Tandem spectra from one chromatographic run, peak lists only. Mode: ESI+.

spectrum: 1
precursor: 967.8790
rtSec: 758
moz: [384.325,386.344,401.353,403.367,667.614,949.871,967.882]
rel: [65,100,171,115,999,207,979]

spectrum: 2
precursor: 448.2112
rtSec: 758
moz: [85.104,111.042,119.048,122.099,129.053,136.076,149.020,150.025,207.063,448.207]
rel: [92,52,809,412,226,522,999,518,679,421]

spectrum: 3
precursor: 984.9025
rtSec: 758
moz: [384.325,386.342,401.351,403.370,665.600,666.603,667.612,949.872,967.878]
rel: [110,107,144,101,45,57,891,180,999]

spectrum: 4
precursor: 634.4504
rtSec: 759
moz: [45.038,89.061,100.112,133.087,147.083,177.113,247.212,291.225,395.174,447.253,491.274,491.313,616.503,617.411,617.443,634.456]
rel: [13,114,30,104,12,67,32,137,90,21,89,67,100,100,237,999]

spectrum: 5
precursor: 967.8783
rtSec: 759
moz: [384.324,386.340,401.352,403.368,667.612,949.859,967.880]
rel: [123,185,137,127,999,169,866]

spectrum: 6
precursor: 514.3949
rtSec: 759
moz: [45.036,71.090,89.059,133.087,177.111,371.220,497.361,497.389,514.394]
rel: [89,588,999,996,398,640,296,889,377]

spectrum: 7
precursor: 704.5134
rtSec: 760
moz: [357.310,384.328,385.329,386.333,387.339,387.362,388.349,401.352,402.354,403.361,404.366,405.374,575.504,641.588,666.612,668.601,669.619,686.610,687.503,687.629,704.510]
rel: [41,119,268,333,218,59,134,99,163,218,120,93,44,56,73,977,999,160,49,433,148]

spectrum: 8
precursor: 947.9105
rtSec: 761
moz: [381.379,383.396,647.642,929.901,947.913]
rel: [42,37,708,138,999]

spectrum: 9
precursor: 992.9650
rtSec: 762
moz: [647.644,929.891,947.905]
rel: [568,91,999]

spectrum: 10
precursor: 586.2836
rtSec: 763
moz: [71.091,87.041,89.060,105.067,107.050,131.053,131.071,133.064,133.086,145.069,161.102,163.075,177.114,195.032,196.041,214.244,214.258,255.108,304.265,397.249,415.250,437.343,501.215,507.402,527.367,551.414,569.417,569.443]
rel: [62,207,488,76,166,197,56,256,242,267,94,613,262,533,69,252,72,236,129,196,151,103,110,166,113,289,999,235]

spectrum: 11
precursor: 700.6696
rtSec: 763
moz: [355.291,384.322,386.341,401.348,403.367,417.369,641.601,664.571,665.594,683.581,683.617]
rel: [44,427,128,267,41,48,87,197,999,134,366]

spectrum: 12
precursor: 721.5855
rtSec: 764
moz: [385.321,385.344,386.335,387.335,402.356,403.362,404.364,642.621,665.630,666.601,668.611,686.640,686.661,704.605,704.640,721.583]
rel: [119,50,119,95,91,213,51,38,91,163,750,60,40,67,396,999]

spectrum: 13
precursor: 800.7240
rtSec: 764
moz: [384.325,401.348,665.558,665.594,683.592,701.622,707.597]
rel: [193,129,78,777,45,540,999]

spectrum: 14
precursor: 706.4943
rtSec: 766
moz: [73.032,105.070,133.085,155.068,173.082,232.155,291.242,345.162,386.337,387.339,577.504,621.439,621.467,647.585,661.421,671.636,689.286]
rel: [118,142,400,173,122,422,868,257,91,273,999,979,691,470,238,599,303]

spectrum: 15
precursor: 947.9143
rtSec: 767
moz: [381.381,383.403,647.644,929.893,947.910]
rel: [68,43,758,121,999]

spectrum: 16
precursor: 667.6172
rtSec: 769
moz: [105.069,109.095,365.363,382.392,383.388,384.328,384.397,385.323,385.398,386.343,401.358,403.362,622.632,649.650,667.610]
rel: [55,42,52,92,79,181,44,62,62,286,189,140,73,999,648]

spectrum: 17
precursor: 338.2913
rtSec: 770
moz: [43.058,60.083,102.130,116.967,195.123,321.260]
rel: [77,999,119,42,110,211]

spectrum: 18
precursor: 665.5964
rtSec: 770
moz: [100.112,364.360,366.370,381.383,383.399,384.330,647.642,665.599]
rel: [53,74,50,238,178,67,999,45]

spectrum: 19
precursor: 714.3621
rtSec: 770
moz: [105.072,121.064,133.067,135.079,145.066,147.078,163.077,177.090,325.144,381.375,381.404,383.406,384.334,386.343,386.365,403.369,414.382,415.386,431.390,647.622,647.660,665.606,669.634,683.625,696.647,697.651,697.681,714.360]
rel: [64,79,161,76,75,128,142,66,146,115,61,79,195,712,122,406,120,70,155,126,95,144,992,114,729,304,90,999]

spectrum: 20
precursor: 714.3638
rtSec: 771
moz: [105.071,107.049,133.065,145.065,147.080,159.081,163.076,223.136,251.107,269.123,325.142,385.328,386.343,403.366,414.359,414.378,415.367,431.399,661.311,669.626,696.645,697.657,714.360]
rel: [97,61,126,65,58,55,226,40,55,39,85,67,978,383,43,117,103,68,64,928,539,204,999]

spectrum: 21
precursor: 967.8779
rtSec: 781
moz: [384.326,401.352,665.596,667.608,683.608,949.862,967.879]
rel: [223,285,999,80,126,196,880]

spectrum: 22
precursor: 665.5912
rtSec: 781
moz: [100.113,364.355,366.371,381.383,383.398,384.328,401.354,647.644]
rel: [62,54,51,187,215,65,56,999]

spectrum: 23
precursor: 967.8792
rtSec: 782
moz: [384.325,401.352,665.598,667.615,683.606,949.863,967.883]
rel: [236,295,999,62,126,161,864]

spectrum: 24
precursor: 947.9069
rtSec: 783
moz: [364.361,381.383,645.626,647.643,663.635,663.663,929.893,947.908]
rel: [32,95,678,112,84,34,116,999]

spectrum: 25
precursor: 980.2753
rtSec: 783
moz: [73.049,147.064,207.032,221.087,266.999,281.051,295.101,324.988,341.019,355.071,369.112,381.383,415.027,415.054,429.087,503.107,577.158,645.568,645.601,645.643,963.898,980.274]
rel: [13,24,29,89,9,119,28,16,92,197,16,42,31,22,220,174,17,18,14,155,22,999]

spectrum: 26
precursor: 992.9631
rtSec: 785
moz: [381.383,645.627,663.638,929.895,947.910,948.904]
rel: [51,457,127,63,999,42]

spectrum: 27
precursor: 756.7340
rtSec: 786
moz: [386.349,403.372,414.375,431.394,483.386,639.556,647.633,683.668,697.664,711.663,756.735]
rel: [459,167,499,157,100,57,179,53,999,40,559]

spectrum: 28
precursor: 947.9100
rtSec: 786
moz: [364.357,381.383,645.627,647.640,663.647,929.898,947.909]
rel: [32,84,610,52,113,115,999]

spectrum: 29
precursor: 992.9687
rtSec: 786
moz: [381.384,645.627,647.648,663.626,929.901,947.902,992.963]
rel: [42,424,41,60,98,999,42]

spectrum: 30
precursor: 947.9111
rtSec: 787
moz: [381.385,645.628,647.644,663.634,929.897,947.909]
rel: [86,592,53,160,140,999]

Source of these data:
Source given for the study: unidentified soil organisms
Acquired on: TripleTOF 5600
Material: soil
Method: positive mode, TripleTOF 5600
Dataset: Nitrogen deposition soil samples
MassIVE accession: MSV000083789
